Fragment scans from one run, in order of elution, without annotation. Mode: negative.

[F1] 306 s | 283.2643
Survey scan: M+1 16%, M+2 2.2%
#Ion m/z;Relative
119.0492;5
126.9047;46
135.0349;4
137.9875;4
161.8930;4
196.0483;4
208.9773;6
227.1939;4
238.1892;5
238.8840;3
239.0512;4
242.0433;4
253.8099;4
283.2643;100

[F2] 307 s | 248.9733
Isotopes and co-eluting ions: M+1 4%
#Ion m/z;Relative
78.0402;1
105.0112;1
148.0553;5
149.0135;3
162.9999;2
179.1006;1
181.0689;3
202.8307;1
204.0404;6
248.9727;100

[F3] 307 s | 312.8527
#Ion m/z;Relative
126.9047;100
126.9807;1
172.0189;2
173.9973;1
185.0490;1
199.0299;4
211.0293;1
227.0620;5
229.0430;2
271.0514;18
272.0568;2

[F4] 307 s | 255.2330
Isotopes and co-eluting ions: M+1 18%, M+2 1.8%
#Ion m/z;Relative
78.9591;14
96.9601;5
99.9258;9
116.9260;5
136.9479;9
150.0276;7
154.9609;5
164.0864;5
183.1351;4
186.0587;6
198.8330;4
214.9301;5
221.0129;5
255.2319;100

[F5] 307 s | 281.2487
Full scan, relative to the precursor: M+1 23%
#Ion m/z;Relative
83.0117;4
107.0249;6
121.0298;5
126.9043;46
139.1762;5
146.0237;4
149.0062;3
163.0036;4
219.0454;4
224.0591;4
238.0556;5
239.2377;4
266.0339;5
281.2494;100

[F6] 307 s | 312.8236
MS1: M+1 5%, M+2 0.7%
#Ion m/z;Relative
126.9047;100
126.9693;2
126.9813;1
127.0434;1
172.0175;2
173.9985;1
185.0509;1
199.0312;4
227.0614;4
229.0417;2
255.2341;2
271.0518;16
272.0557;2

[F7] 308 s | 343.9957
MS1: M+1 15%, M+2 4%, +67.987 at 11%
#Ion m/z;Relative
142.9676;34
156.9847;44
183.9951;34
184.9417;93
185.9465;29
200.9733;54
201.0629;21
212.0254;98
226.9744;21
227.9818;49
256.0153;100
283.2638;73
300.0031;55
343.9980;55

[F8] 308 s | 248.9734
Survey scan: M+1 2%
#Ion m/z;Relative
88.9870;5
89.0217;4
103.0018;2
116.9266;6
126.9044;4
134.0220;3
167.2005;2
175.2251;3
177.9048;2
196.9155;3
198.9054;4
204.8605;2
207.1104;3
248.9727;100

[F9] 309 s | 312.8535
#Ion m/z;Relative
126.9047;100
126.9705;1
126.9814;1
172.0188;2
173.9980;2
185.0150;1
185.0535;1
199.0311;6
211.0296;1
227.0612;5
229.0407;3
255.2347;2
271.0519;21
272.0534;2

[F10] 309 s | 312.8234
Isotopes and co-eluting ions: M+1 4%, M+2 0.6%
#Ion m/z;Relative
126.9045;100
126.9800;1
172.0194;1
199.0298;3
227.0620;4
229.0410;2
255.2335;2
271.0514;15
272.0562;1

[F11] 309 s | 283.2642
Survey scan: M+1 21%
#Ion m/z;Relative
79.9894;2
121.0312;3
126.9048;59
127.1629;5
163.0702;4
165.0506;3
201.9360;2
207.0659;4
209.1956;4
230.8506;2
266.0016;8
269.0080;3
271.8165;2
283.2639;100

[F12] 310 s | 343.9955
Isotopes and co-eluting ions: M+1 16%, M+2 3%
#Ion m/z;Relative
183.9924;22
184.9430;21
185.9483;26
196.0535;13
200.9721;19
212.0248;29
212.0748;13
213.0295;24
226.9741;20
227.9835;31
256.0147;100
283.2639;32
300.0058;42
343.9933;14

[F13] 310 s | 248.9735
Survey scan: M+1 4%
#Ion m/z;Relative
79.9560;3
95.0146;3
95.0395;1
121.0280;3
121.0528;4
162.0191;4
165.0453;2
168.8073;2
179.0086;2
181.0926;4
189.0250;2
190.0147;3
234.1162;2
248.9729;100

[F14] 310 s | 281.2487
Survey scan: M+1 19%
#Ion m/z;Relative
78.9655;5
93.0337;5
95.0515;6
98.9379;10
114.9754;6
116.9280;24
117.9286;9
126.9045;73
134.0604;6
160.9012;9
194.0507;5
225.1463;6
237.1347;6
281.2491;100

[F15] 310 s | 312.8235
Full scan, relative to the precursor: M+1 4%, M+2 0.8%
#Ion m/z;Relative
126.9046;100
126.9566;1
126.9655;1
126.9814;1
172.0193;2
173.9979;2
199.0301;5
227.0633;6
229.0412;3
255.2355;2
271.0516;21
272.0553;2

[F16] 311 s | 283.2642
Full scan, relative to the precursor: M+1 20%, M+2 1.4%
#Ion m/z;Relative
101.9383;6
126.9051;40
137.0227;5
151.0373;5
156.0242;6
156.8949;5
167.0349;6
172.0715;5
183.0463;5
225.1843;6
227.0126;5
238.0529;5
250.9855;4
283.2648;100

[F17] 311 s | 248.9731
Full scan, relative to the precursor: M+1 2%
#Ion m/z;Relative
81.0355;3
124.0480;3
126.9041;4
135.0480;3
136.9620;3
137.0350;5
145.9761;3
162.0216;5
164.8947;5
166.9799;4
178.1029;4
214.9343;3
232.2414;3
248.9722;100

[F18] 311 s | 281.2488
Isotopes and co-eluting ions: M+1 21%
#Ion m/z;Relative
78.9582;6
116.9261;7
126.9048;45
158.8950;7
161.9009;8
179.0198;6
195.0858;6
197.9106;9
211.9157;7
237.9931;17
239.0559;6
265.2511;6
275.8769;6
281.2492;100

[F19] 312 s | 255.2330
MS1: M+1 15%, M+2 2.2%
#Ion m/z;Relative
87.0560;5
95.0502;7
99.9257;40
123.0481;4
135.8578;4
145.0177;4
147.0066;7
162.9017;7
171.1365;4
194.9361;5
200.8598;10
201.2351;5
213.0752;7
255.2329;100

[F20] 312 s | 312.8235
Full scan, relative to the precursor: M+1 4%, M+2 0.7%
#Ion m/z;Relative
126.9046;100
126.9690;2
172.0189;2
173.9991;2
184.0190;1
185.0517;1
199.0294;4
227.0620;6
229.0410;3
271.0515;18
272.0550;2

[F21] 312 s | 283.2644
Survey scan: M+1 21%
#Ion m/z;Relative
116.0718;6
116.9260;4
119.0328;4
126.0193;4
126.9045;62
141.0662;5
141.9503;4
202.0310;4
211.0592;4
214.0576;5
224.2070;4
251.0194;5
263.2397;5
283.2649;100

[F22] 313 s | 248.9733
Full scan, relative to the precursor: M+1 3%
#Ion m/z;Relative
110.0226;2
120.0448;4
126.9044;3
138.9551;3
139.0521;3
161.0405;2
163.1308;2
166.0198;1
170.9018;2
178.9654;2
184.0021;4
190.0508;3
219.1236;3
248.9729;100

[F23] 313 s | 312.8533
#Ion m/z;Relative
126.9047;100
126.9806;1
172.0207;2
173.9990;2
199.0303;4
211.0301;2
227.0616;3
229.0406;3
255.2331;1
271.0517;19
272.0548;3

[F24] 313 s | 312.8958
#Ion m/z;Relative
126.9047;100
126.9565;1
126.9772;2
172.0185;2
173.9987;1
184.0205;1
185.0520;1
199.0300;6
227.0616;8
229.0415;3
255.2334;2
271.0516;29
272.0544;3

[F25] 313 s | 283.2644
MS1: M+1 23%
#Ion m/z;Relative
112.9304;4
126.9045;39
135.0433;4
142.8921;3
145.0186;5
153.0911;3
173.0597;3
211.0179;3
211.2063;4
212.1982;4
239.2415;4
255.0658;3
256.0638;3
283.2635;100

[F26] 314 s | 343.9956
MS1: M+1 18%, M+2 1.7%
#Ion m/z;Relative
183.9942;34
184.9413;30
193.0150;21
212.0251;100
226.9773;27
227.9832;69
228.9866;23
256.0125;31
256.0222;26
283.2664;37
284.2691;22
300.0050;37
301.0067;31
343.9941;27

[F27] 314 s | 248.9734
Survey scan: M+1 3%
#Ion m/z;Relative
97.0744;3
99.0056;4
119.1241;2
120.0438;3
123.0308;3
126.9031;4
133.9916;2
138.9343;2
162.0197;3
163.0226;2
190.0458;3
194.9423;4
208.9250;3
248.9739;100

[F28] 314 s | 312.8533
#Ion m/z;Relative
126.9046;100
126.9660;1
126.9778;2
172.0197;2
173.9974;2
185.0510;1
199.0298;6
211.0301;1
227.0608;6
228.0642;1
229.0413;5
255.2326;2
271.0517;21
272.0551;2

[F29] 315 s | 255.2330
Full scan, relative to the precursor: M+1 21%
#Ion m/z;Relative
85.0297;6
95.9149;5
99.9252;17
116.9277;4
146.0582;5
176.9277;5
200.8578;13
204.9101;3
211.2122;8
215.0431;4
228.0530;3
238.0828;4
239.1659;4
255.2331;100

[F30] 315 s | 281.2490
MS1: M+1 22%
#Ion m/z;Relative
83.0129;8
99.9236;8
116.9302;16
119.0141;7
126.9055;87
142.9236;13
178.9082;12
202.8080;9
220.8624;8
224.0294;9
236.9497;7
237.9923;13
265.2525;19
281.2478;100

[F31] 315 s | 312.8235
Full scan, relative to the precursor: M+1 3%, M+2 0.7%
#Ion m/z;Relative
126.9047;100
126.9812;2
172.0189;2
173.9990;3
199.0307;4
227.0608;4
229.0422;3
255.2350;1
271.0521;20
272.0547;1

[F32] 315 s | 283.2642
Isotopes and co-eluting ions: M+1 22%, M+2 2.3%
#Ion m/z;Relative
100.9341;5
126.9049;47
153.0281;3
158.9776;3
195.0469;3
197.0373;4
197.0592;3
208.1050;3
212.2031;4
213.0826;4
217.0069;4
227.2013;3
228.1049;3
283.2644;100

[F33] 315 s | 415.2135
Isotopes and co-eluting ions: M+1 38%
#Ion m/z;Relative
152.9939;15
211.0781;41
212.0802;17
227.1069;100
228.1121;13
229.1125;14
283.2630;13
287.0297;11
297.1501;18
330.0753;20
371.2238;28
382.0214;11
397.1072;12
415.2136;70

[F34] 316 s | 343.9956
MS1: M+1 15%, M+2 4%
#Ion m/z;Relative
141.9596;37
168.9834;25
180.9597;19
184.9405;48
185.9479;20
200.9727;35
212.0240;100
226.9762;60
227.9835;64
256.0139;88
257.0129;40
283.2607;98
284.2653;41
300.0036;47

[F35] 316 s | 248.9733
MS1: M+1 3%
#Ion m/z;Relative
96.9570;3
116.9280;4
126.9043;3
136.8946;2
154.0495;2
160.0553;3
170.1700;2
178.0167;3
183.1399;3
203.0113;2
206.0437;5
207.8637;2
230.8824;5
248.9733;100

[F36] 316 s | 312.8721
#Ion m/z;Relative
126.9047;100
126.9666;1
126.9812;1
127.0138;1
172.0190;2
173.9994;2
184.0188;1
185.0504;2
199.0307;4
211.0289;2
227.0619;7
229.0424;2
271.0518;24
272.0554;2

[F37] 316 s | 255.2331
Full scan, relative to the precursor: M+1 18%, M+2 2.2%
#Ion m/z;Relative
96.9925;3
99.9259;20
125.9507;3
136.9471;3
151.1109;4
152.9362;3
154.9603;4
155.1462;4
177.9084;3
200.0750;4
200.8610;7
240.1660;3
240.9390;4
255.2326;100

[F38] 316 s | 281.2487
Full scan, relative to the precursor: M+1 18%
#Ion m/z;Relative
99.9263;7
116.9271;17
126.9047;68
160.9000;22
164.8935;6
201.0258;6
204.9078;11
218.9419;9
223.0241;9
236.9519;12
238.9831;6
258.7541;7
267.1611;8
281.2494;100

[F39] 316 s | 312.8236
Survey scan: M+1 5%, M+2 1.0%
#Ion m/z;Relative
126.9046;100
126.9664;1
126.9803;1
172.0199;2
173.9985;2
185.0488;1
199.0300;3
227.0615;5
229.0403;3
271.0516;19
272.0536;2

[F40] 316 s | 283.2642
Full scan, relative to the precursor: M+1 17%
#Ion m/z;Relative
98.9057;3
108.9489;4
123.9723;3
126.9048;57
137.0244;3
142.9275;5
159.0298;4
184.0415;3
186.0604;3
222.1494;4
227.2063;6
236.7806;5
239.0330;3
283.2641;100

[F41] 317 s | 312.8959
#Ion m/z;Relative
126.9045;100
126.9801;1
127.0390;1
172.0192;2
173.9996;1
185.0523;1
199.0301;5
211.0308;2
227.0613;7
229.0410;2
271.0514;23
272.0551;2

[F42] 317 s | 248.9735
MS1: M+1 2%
#Ion m/z;Relative
83.0136;4
96.0435;3
111.9479;4
116.9275;4
116.9492;4
120.0100;2
123.1197;8
131.0313;4
134.0258;6
159.8915;6
165.0525;3
208.0618;5
235.1203;7
248.9732;100

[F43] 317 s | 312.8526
#Ion m/z;Relative
126.9046;100
126.9660;1
126.9810;1
172.0202;2
173.9991;1
184.0195;2
199.0294;5
211.0304;1
227.0621;7
229.0410;4
255.2322;1
271.0513;21
272.0567;2

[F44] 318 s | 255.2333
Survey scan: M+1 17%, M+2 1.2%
#Ion m/z;Relative
97.9321;7
99.9260;20
100.1294;5
117.0219;5
117.9279;6
125.0238;6
136.9516;13
159.0411;5
161.8963;6
177.9886;6
178.9091;5
187.8573;6
195.1378;4
255.2321;100

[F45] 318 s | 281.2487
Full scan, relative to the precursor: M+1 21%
#Ion m/z;Relative
99.9271;7
101.9344;6
116.9277;15
118.9266;11
126.9043;38
158.8976;9
200.8061;9
210.0724;5
212.1985;10
225.0388;5
236.9522;8
237.2208;5
239.2403;8
281.2492;100

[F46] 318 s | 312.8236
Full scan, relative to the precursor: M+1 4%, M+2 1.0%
#Ion m/z;Relative
126.9047;100
126.9667;1
126.9811;1
172.0185;1
173.9990;3
199.0306;5
200.0313;1
211.0286;1
227.0618;6
229.0416;3
255.2323;2
257.0369;1
271.0516;25
272.0557;2

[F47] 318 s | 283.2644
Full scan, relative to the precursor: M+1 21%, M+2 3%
#Ion m/z;Relative
117.9273;3
126.9051;37
127.0392;3
136.0396;3
164.9815;4
181.1571;4
183.0467;4
190.8469;4
193.0105;3
194.9435;4
197.0022;3
213.0162;3
265.2517;4
283.2651;100

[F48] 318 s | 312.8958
#Ion m/z;Relative
126.9046;100
126.9568;1
126.9812;1
172.0182;1
173.9985;3
185.0521;1
199.0306;5
227.0616;5
229.0417;3
255.2335;1
271.0512;20

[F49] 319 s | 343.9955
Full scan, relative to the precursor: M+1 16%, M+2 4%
#Ion m/z;Relative
78.9587;18
141.9577;22
168.9772;19
183.9960;37
184.9416;29
185.9473;31
200.9736;79
212.0246;82
226.9773;19
227.9854;62
242.0446;22
256.0164;100
283.2649;80
300.0032;55

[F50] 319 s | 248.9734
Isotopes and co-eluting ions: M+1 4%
#Ion m/z;Relative
80.9644;4
120.0440;3
126.9062;3
143.0122;2
146.9365;3
146.9780;4
160.0391;5
163.0270;6
174.0207;3
205.1600;3
207.1693;2
219.0180;2
220.8980;3
248.9731;100

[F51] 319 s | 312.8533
#Ion m/z;Relative
126.9046;100
126.9803;1
172.0195;2
173.9991;2
184.0186;1
199.0308;4
211.0303;1
227.0609;3
229.0421;3
255.2324;1
271.0515;17
272.0534;1

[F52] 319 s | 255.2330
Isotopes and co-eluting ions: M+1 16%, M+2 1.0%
#Ion m/z;Relative
99.9259;23
121.0147;7
121.0558;5
134.9885;5
166.0294;6
169.1201;4
178.9928;7
183.0367;5
187.0390;4
196.9724;5
200.8598;7
210.9776;5
211.2059;6
255.2339;100

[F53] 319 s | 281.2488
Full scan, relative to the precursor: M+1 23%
#Ion m/z;Relative
111.0461;11
116.9277;19
126.9048;84
134.0234;12
142.9249;24
153.0340;14
166.0142;12
168.9099;17
223.2073;17
224.0203;11
237.2235;12
238.0516;24
256.0768;14
281.2495;100

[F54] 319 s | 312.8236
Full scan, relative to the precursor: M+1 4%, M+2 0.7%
#Ion m/z;Relative
126.9046;100
126.9810;1
172.0207;3
173.9987;2
185.0146;1
185.0500;1
199.0309;4
211.0302;1
227.0615;6
228.0645;2
229.0408;4
255.2342;1
271.0518;24
272.0536;2

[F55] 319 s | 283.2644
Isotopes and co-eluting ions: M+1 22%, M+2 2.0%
#Ion m/z;Relative
116.9264;4
126.9040;33
127.0372;3
167.0499;3
180.0319;3
181.0676;3
182.0527;3
238.0489;4
238.9685;3
240.0512;3
250.0755;3
266.0030;3
267.1960;3
283.2647;100

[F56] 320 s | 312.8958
#Ion m/z;Relative
126.9047;100
126.9664;1
126.9803;1
172.0194;3
173.9994;2
185.0137;1
185.0506;2
199.0301;4
211.0312;1
227.0616;7
229.0418;4
255.2333;1
271.0514;23
272.0551;1

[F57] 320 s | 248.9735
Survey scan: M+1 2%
#Ion m/z;Relative
93.0337;5
102.0338;4
116.9317;6
120.0439;5
144.0475;4
150.0365;4
163.9634;3
163.9979;3
174.0327;3
177.0207;5
191.0742;4
214.9340;4
231.0518;3
248.9727;100

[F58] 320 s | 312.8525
#Ion m/z;Relative
126.9046;100
126.9806;1
172.0187;2
173.9997;2
184.0183;2
199.0303;6
211.0299;2
227.0612;7
229.0411;4
255.2325;1
271.0520;27
272.0552;4

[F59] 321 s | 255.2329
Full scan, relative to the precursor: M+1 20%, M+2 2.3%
#Ion m/z;Relative
78.9593;9
95.9356;5
99.9262;38
99.9742;4
125.0602;5
146.9755;5
162.9092;8
169.0270;4
171.9850;6
184.0629;7
195.0971;5
213.9916;9
215.0590;8
255.2323;100

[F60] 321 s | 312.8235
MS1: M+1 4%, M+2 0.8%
#Ion m/z;Relative
126.9046;100
126.9808;1
172.0188;2
173.9980;1
185.0517;1
199.0302;5
227.0619;4
229.0411;2
255.2349;2
271.0519;18
272.0540;2
